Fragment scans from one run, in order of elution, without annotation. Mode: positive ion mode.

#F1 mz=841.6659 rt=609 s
• m/z = 841.6722 int = 1000
• m/z = 825.6896 int = 174
• m/z = 823.7191 int = 50
• m/z = 585.5798 int = 27
• m/z = 264.2680 int = 21
• m/z = 599.4992 int = 21
• m/z = 838.9390 int = 21
• m/z = 559.4648 int = 19
• m/z = 585.4844 int = 19
• m/z = 535.4684 int = 18
• m/z = 537.4885 int = 17
• m/z = 236.2359 int = 17
• m/z = 575.4995 int = 14
• m/z = 262.2512 int = 14
• m/z = 563.5042 int = 13
• m/z = 289.2509 int = 13
• m/z = 569.4530 int = 13
• m/z = 559.5634 int = 12

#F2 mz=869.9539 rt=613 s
• m/z = 855.7444 int = 1000
• m/z = 601.5170 int = 760
• m/z = 547.4708 int = 755
• m/z = 599.5043 int = 630
• m/z = 573.4844 int = 318
• m/z = 603.5336 int = 260
• m/z = 597.4852 int = 238
• m/z = 853.7244 int = 207
• m/z = 313.2744 int = 188
• m/z = 543.4783 int = 187
• m/z = 525.4655 int = 187
• m/z = 837.7282 int = 170
• m/z = 575.5007 int = 163
• m/z = 577.5124 int = 158
• m/z = 571.4683 int = 155
• m/z = 261.2195 int = 131
• m/z = 549.4850 int = 112
• m/z = 588.5990 int = 104

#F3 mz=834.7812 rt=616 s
• m/z = 561.4863 int = 1000
• m/z = 535.4709 int = 996
• m/z = 563.5024 int = 991
• m/z = 575.5021 int = 880
• m/z = 537.4857 int = 799
• m/z = 549.4863 int = 527
• m/z = 577.5170 int = 515
• m/z = 589.5181 int = 283
• m/z = 547.4708 int = 201
• m/z = 591.5320 int = 104
• m/z = 603.5319 int = 78
• m/z = 817.7250 int = 65
• m/z = 565.5179 int = 64
• m/z = 551.5021 int = 60
• m/z = 313.2730 int = 56
• m/z = 339.2873 int = 41
• m/z = 832.0664 int = 39
• m/z = 523.4704 int = 37

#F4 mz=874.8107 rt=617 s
• m/z = 605.5399 int = 1000
• m/z = 604.5372 int = 880
• m/z = 575.4941 int = 673
• m/z = 574.4902 int = 594
• m/z = 603.5317 int = 381
• m/z = 857.7499 int = 238
• m/z = 550.4905 int = 234
• m/z = 551.4936 int = 231
• m/z = 577.5110 int = 226
• m/z = 573.4871 int = 205
• m/z = 601.5110 int = 181
• m/z = 576.5052 int = 159
• m/z = 600.5065 int = 112
• m/z = 579.5245 int = 95
• m/z = 549.4860 int = 88
• m/z = 578.5207 int = 84
• m/z = 602.5214 int = 74
• m/z = 340.2920 int = 51

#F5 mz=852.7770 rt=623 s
• m/z = 852.7803 int = 1000
• m/z = 578.5129 int = 209
• m/z = 579.5189 int = 200
• m/z = 577.5075 int = 122
• m/z = 553.5048 int = 107
• m/z = 552.4962 int = 97
• m/z = 580.5269 int = 90
• m/z = 554.5129 int = 70
• m/z = 551.4937 int = 65
• m/z = 555.5145 int = 61
• m/z = 581.5309 int = 54
• m/z = 576.5064 int = 39
• m/z = 550.4925 int = 30
• m/z = 607.5469 int = 29
• m/z = 605.5396 int = 25
• m/z = 835.7557 int = 15
• m/z = 606.5375 int = 14
• m/z = 575.4917 int = 13

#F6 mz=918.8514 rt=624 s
• m/z = 614.8955 int = 1000
• m/z = 613.8915 int = 873
• m/z = 918.8604 int = 142
• m/z = 615.8978 int = 78
• m/z = 612.8847 int = 76
• m/z = 614.6216 int = 22

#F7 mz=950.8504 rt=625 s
• m/z = 651.5327 int = 1000
• m/z = 933.7881 int = 897
• m/z = 603.5328 int = 812
• m/z = 577.5168 int = 718
• m/z = 627.5325 int = 575
• m/z = 629.5484 int = 515
• m/z = 677.5485 int = 346
• m/z = 653.5480 int = 240
• m/z = 339.2877 int = 216
• m/z = 575.5002 int = 204
• m/z = 625.5173 int = 193
• m/z = 679.5635 int = 128
• m/z = 601.5163 int = 114
• m/z = 649.5161 int = 89
• m/z = 915.7763 int = 73
• m/z = 313.2516 int = 67
• m/z = 599.5012 int = 64
• m/z = 947.7552 int = 60

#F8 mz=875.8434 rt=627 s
• m/z = 576.5057 int = 1000
• m/z = 578.5207 int = 937
• m/z = 602.5217 int = 822
• m/z = 575.5024 int = 708
• m/z = 577.5175 int = 634
• m/z = 604.5364 int = 541
• m/z = 601.5186 int = 461
• m/z = 603.5338 int = 278
• m/z = 858.7623 int = 247
• m/z = 550.4899 int = 83
• m/z = 339.2888 int = 63
• m/z = 263.2366 int = 60
• m/z = 313.2729 int = 56
• m/z = 840.7510 int = 50
• m/z = 549.4877 int = 50
• m/z = 574.4896 int = 48
• m/z = 872.9617 int = 42
• m/z = 552.5063 int = 42

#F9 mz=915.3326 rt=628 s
• m/z = 915.3320 int = 1000
• m/z = 611.8780 int = 439
• m/z = 610.8718 int = 385
• m/z = 612.8835 int = 271
• m/z = 601.5135 int = 189
• m/z = 603.5292 int = 184
• m/z = 613.8884 int = 93
• m/z = 575.4998 int = 70
• m/z = 629.5463 int = 66
• m/z = 339.2884 int = 49
• m/z = 627.5293 int = 44
• m/z = 609.8674 int = 38
• m/z = 599.5000 int = 36
• m/z = 633.6378 int = 33
• m/z = 577.5121 int = 33
• m/z = 632.6286 int = 29
• m/z = 897.8744 int = 26
• m/z = 265.2511 int = 23

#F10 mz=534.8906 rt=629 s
• m/z = 284.3345 int = 1000
• m/z = 264.2697 int = 838
• m/z = 282.3121 int = 529
• m/z = 265.2654 int = 466
• m/z = 475.2924 int = 375
• m/z = 294.2758 int = 295

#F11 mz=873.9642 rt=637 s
• m/z = 575.5035 int = 1000
• m/z = 603.5328 int = 922
• m/z = 591.5352 int = 679
• m/z = 577.5186 int = 442
• m/z = 576.5061 int = 387
• m/z = 601.5159 int = 375
• m/z = 574.4937 int = 243
• m/z = 604.5374 int = 202
• m/z = 856.7465 int = 178
• m/z = 600.5067 int = 157
• m/z = 855.7737 int = 140
• m/z = 573.4862 int = 129
• m/z = 602.5233 int = 112
• m/z = 617.6292 int = 99
• m/z = 265.2667 int = 86
• m/z = 265.2524 int = 74
• m/z = 578.5236 int = 65
• m/z = 339.2878 int = 65

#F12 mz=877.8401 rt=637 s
• m/z = 578.5214 int = 1000
• m/z = 604.5381 int = 766
• m/z = 577.5188 int = 712
• m/z = 603.5348 int = 438
• m/z = 576.5073 int = 190
• m/z = 580.5376 int = 129
• m/z = 575.5037 int = 96
• m/z = 606.5526 int = 83
• m/z = 860.7778 int = 79
• m/z = 579.5330 int = 75
• m/z = 552.5067 int = 40
• m/z = 605.5493 int = 39
• m/z = 265.2531 int = 33
• m/z = 874.9711 int = 29
• m/z = 551.5037 int = 23

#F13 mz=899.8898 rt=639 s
• m/z = 899.8912 int = 1000
• m/z = 603.5359 int = 638
• m/z = 885.7905 int = 472
• m/z = 602.5222 int = 331
• m/z = 600.5051 int = 300
• m/z = 576.5039 int = 237
• m/z = 601.5214 int = 213
• m/z = 599.5012 int = 171
• m/z = 617.5504 int = 168
• m/z = 882.7662 int = 167
• m/z = 629.5580 int = 158
• m/z = 575.5054 int = 142
• m/z = 628.5318 int = 134
• m/z = 577.5177 int = 101
• m/z = 578.5190 int = 95
• m/z = 881.7733 int = 91
• m/z = 604.5411 int = 89
• m/z = 555.5096 int = 82

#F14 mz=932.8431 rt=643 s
• m/z = 932.8439 int = 1000
• m/z = 632.5588 int = 122
• m/z = 631.5576 int = 88
• m/z = 633.5649 int = 86
• m/z = 915.8186 int = 74
• m/z = 606.5414 int = 62
• m/z = 605.5416 int = 52
• m/z = 607.5463 int = 41
• m/z = 630.5512 int = 37
• m/z = 579.5253 int = 27
• m/z = 580.5287 int = 26
• m/z = 604.5355 int = 26
• m/z = 658.5754 int = 26
• m/z = 659.5828 int = 22
• m/z = 657.5725 int = 20
• m/z = 603.5274 int = 17
• m/z = 581.5310 int = 15
• m/z = 608.5592 int = 14

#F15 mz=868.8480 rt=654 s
• m/z = 581.5397 int = 1000
• m/z = 580.5370 int = 925
• m/z = 579.5336 int = 304

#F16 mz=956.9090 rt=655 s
• m/z = 657.5804 int = 1000
• m/z = 605.5493 int = 679
• m/z = 655.5650 int = 539
• m/z = 631.5652 int = 532
• m/z = 939.8375 int = 532
• m/z = 629.5497 int = 488
• m/z = 603.5334 int = 287
• m/z = 659.5966 int = 274
• m/z = 683.5959 int = 166
• m/z = 921.8255 int = 114
• m/z = 601.5177 int = 100
• m/z = 577.5173 int = 96
• m/z = 317.2834 int = 89
• m/z = 599.5023 int = 83
• m/z = 633.5793 int = 55
• m/z = 339.2886 int = 51
• m/z = 299.2721 int = 47
• m/z = 953.7711 int = 39

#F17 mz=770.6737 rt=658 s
• m/z = 369.3508 int = 1000
• m/z = 770.6816 int = 679
• m/z = 629.5485 int = 152
• m/z = 753.6599 int = 69
• m/z = 184.0721 int = 36
• m/z = 161.1319 int = 34
• m/z = 219.2105 int = 21
• m/z = 147.1154 int = 21
• m/z = 243.2088 int = 20

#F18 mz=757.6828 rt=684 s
• m/z = 757.6831 int = 1000
• m/z = 369.3490 int = 40
• m/z = 389.3358 int = 27
• m/z = 184.0723 int = 23
• m/z = 367.3321 int = 22
• m/z = 603.5095 int = 22
• m/z = 484.3713 int = 18
• m/z = 287.2715 int = 12
• m/z = 552.5101 int = 11
• m/z = 469.3986 int = 11
• m/z = 259.2429 int = 10
• m/z = 753.6335 int = 9
• m/z = 503.1121 int = 8
• m/z = 427.3507 int = 8
• m/z = 257.2228 int = 8
• m/z = 233.2243 int = 8
• m/z = 755.2244 int = 8
• m/z = 387.3187 int = 7

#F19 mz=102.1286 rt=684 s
• m/z = 102.1287 int = 1000
• m/z = 60.0466 int = 474
• m/z = 60.0833 int = 447
• m/z = 58.0671 int = 297
• m/z = 74.0982 int = 170
• m/z = 72.0820 int = 46
• m/z = 57.0720 int = 27
• m/z = 53.0070 int = 14
• m/z = 57.8884 int = 13
• m/z = 59.8987 int = 10

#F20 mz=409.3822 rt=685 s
• m/z = 409.3864 int = 1000
• m/z = 392.2866 int = 227
• m/z = 349.0991 int = 161
• m/z = 119.0838 int = 125
• m/z = 83.0840 int = 78
• m/z = 177.1628 int = 38
• m/z = 150.0245 int = 35
• m/z = 121.0962 int = 32

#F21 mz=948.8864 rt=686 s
• m/z = 948.8946 int = 1000
• m/z = 675.6271 int = 155
• m/z = 677.6422 int = 112
• m/z = 649.6082 int = 102
• m/z = 577.5154 int = 64
• m/z = 563.5052 int = 52
• m/z = 549.4854 int = 47
• m/z = 663.6262 int = 30
• m/z = 647.5993 int = 24
• m/z = 703.6549 int = 24
• m/z = 689.6421 int = 23
• m/z = 661.6135 int = 20
• m/z = 691.6571 int = 17
• m/z = 605.5485 int = 15
• m/z = 779.6442 int = 11
• m/z = 945.8360 int = 11
• m/z = 603.5395 int = 9
• m/z = 931.7628 int = 9

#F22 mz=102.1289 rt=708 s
• m/z = 102.1282 int = 1000
• m/z = 60.0833 int = 515
• m/z = 60.0468 int = 335
• m/z = 58.0673 int = 296
• m/z = 74.0976 int = 157
• m/z = 72.0822 int = 45
• m/z = 57.0722 int = 24
• m/z = 53.0051 int = 10

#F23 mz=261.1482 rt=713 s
• m/z = 98.9746 int = 1000
• m/z = 99.9791 int = 535
• m/z = 140.0015 int = 513
• m/z = 242.9694 int = 362
• m/z = 160.0371 int = 309
• m/z = 141.0032 int = 258
• m/z = 159.0342 int = 227
• m/z = 159.9952 int = 178
• m/z = 140.9599 int = 174
• m/z = 201.0278 int = 156
• m/z = 158.9914 int = 139
• m/z = 203.0689 int = 105
• m/z = 201.0627 int = 104
• m/z = 200.0620 int = 104
• m/z = 142.9424 int = 88
• m/z = 183.9536 int = 75
• m/z = 158.0143 int = 69
• m/z = 128.0710 int = 62

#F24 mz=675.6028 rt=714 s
• m/z = 675.6060 int = 1000
• m/z = 648.7378 int = 680
• m/z = 640.6227 int = 22
• m/z = 397.2901 int = 20
• m/z = 367.3340 int = 18
• m/z = 337.2648 int = 17
• m/z = 285.1674 int = 15
• m/z = 648.6109 int = 15

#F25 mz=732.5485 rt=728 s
• m/z = 732.5526 int = 1000
• m/z = 184.0724 int = 236
• m/z = 648.5455 int = 11
• m/z = 715.5977 int = 8
• m/z = 591.5333 int = 6

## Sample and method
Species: Homo sapiens
Run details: method: QTOF positive mode; dose: 200 uM; time: 24 h; medium: delipidated serum DMEM; material: cells; genotype: GCKR wild type overexpression; treatment: oleic acid; strain: Huh7 Lok cell line
Data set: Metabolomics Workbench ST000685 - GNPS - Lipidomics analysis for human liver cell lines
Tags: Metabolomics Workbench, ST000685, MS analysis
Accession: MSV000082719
